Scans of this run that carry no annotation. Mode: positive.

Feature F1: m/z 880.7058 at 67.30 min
820.7975 100
821.7796 60
184.0126 52
605.6678 13
837.7925 11
604.6613 10
819.8651 8
739.7673 7
580.5818 5
862.8911 4
581.5972 4
579.5702 4
863.8524 3
696.7554 3
603.6398 3
697.8296 2

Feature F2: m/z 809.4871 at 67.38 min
435.4781 100
417.4894 48
340.0495 15
792.5825 9
791.6497 4

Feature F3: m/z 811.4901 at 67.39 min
437.4843 100
435.4138 99
436.4963 57
417.4329 51
419.4904 50
751.7011 21
794.5294 20
793.7172 19
339.9812 18
752.5890 17
342.0442 11
340.9554 7
767.7648 5
792.8785 5
751.0747 4
628.7845 4
363.0518 3
536.7411 3
627.6492 3
195.2444 3
319.3801 2
753.8542 2

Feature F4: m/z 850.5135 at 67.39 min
184.0731 100
791.5919 23
146.9818 17
645.6166 10
667.6016 7
274.9689 5
400.9957 4
674.9438 3
576.5045 3
399.9966 2
164.0089 2
124.9994 2
121.1009 2
95.0854 2

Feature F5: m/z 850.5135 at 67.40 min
791.6440 100
576.5848 10
832.7871 8
651.6381 8
807.7234 7
183.9721 7
709.6810 6
833.7291 5
577.5763 5
790.7915 5
768.6782 4
451.4461 4
551.3861 4
792.6213 3
831.9721 3
549.5802 3
815.8642 3
437.2905 3
423.4421 3
479.5545 2
465.5303 2
409.3775 2
645.6968 2

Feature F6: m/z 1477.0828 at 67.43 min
876.5691 100
875.5686 96
601.5822 38
602.5795 31
874.5902 16
873.5159 12
877.5625 10
878.6487 8
900.5878 7
858.5847 7
901.5483 7
603.6104 5
902.5881 5
599.6560 5
882.5956 4
604.6564 4
600.5872 4
899.5492 4
857.6337 3
881.5172 3
855.6006 3
849.5692 3
850.5532 3
883.5393 3
872.5684 2
856.6614 2

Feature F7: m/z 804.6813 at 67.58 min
183.9529 100
605.5912 34
786.7728 6
745.5958 4
663.6893 4
184.8139 3
619.5660 3
785.8029 3
787.8066 3
744.8395 2

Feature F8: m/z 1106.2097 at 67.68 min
553.6115 100
552.6088 55
554.6142 50
555.6158 5
296.3315 5
297.3347 4
535.6015 2

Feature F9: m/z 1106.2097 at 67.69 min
553.6484 100
552.9757 87
554.4022 32

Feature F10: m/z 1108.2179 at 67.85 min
554.6138 100
555.6163 66
553.6112 66
556.6197 17
552.6082 17
297.3344 5
296.3311 3
298.3381 2

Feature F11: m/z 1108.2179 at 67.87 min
554.7048 100
553.7450 69
555.6705 63
552.7557 20
556.6652 15

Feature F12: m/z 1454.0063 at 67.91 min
877.6345 100
851.6029 85
878.6531 55
850.6117 54
849.5911 44
603.6766 43
879.6246 35
577.6168 27
604.6212 20
575.6074 18
576.6122 16
876.6396 13
852.6150 11
605.5853 10
875.6908 8
833.6560 6
853.7040 5
602.7036 4
578.6315 4
859.6605 4
1436.2041 3
860.6539 3
1259.6790 3
832.6371 2
601.6506 2

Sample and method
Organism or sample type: Homo sapiens
Instrument: LTQ Orbitrap Velos
Time: 12 hours
Treatment: MERS-CoV delta16 mutant infection
Material: Calu-3 2B4 cells
Method: lipidomics, positive mode
Dataset: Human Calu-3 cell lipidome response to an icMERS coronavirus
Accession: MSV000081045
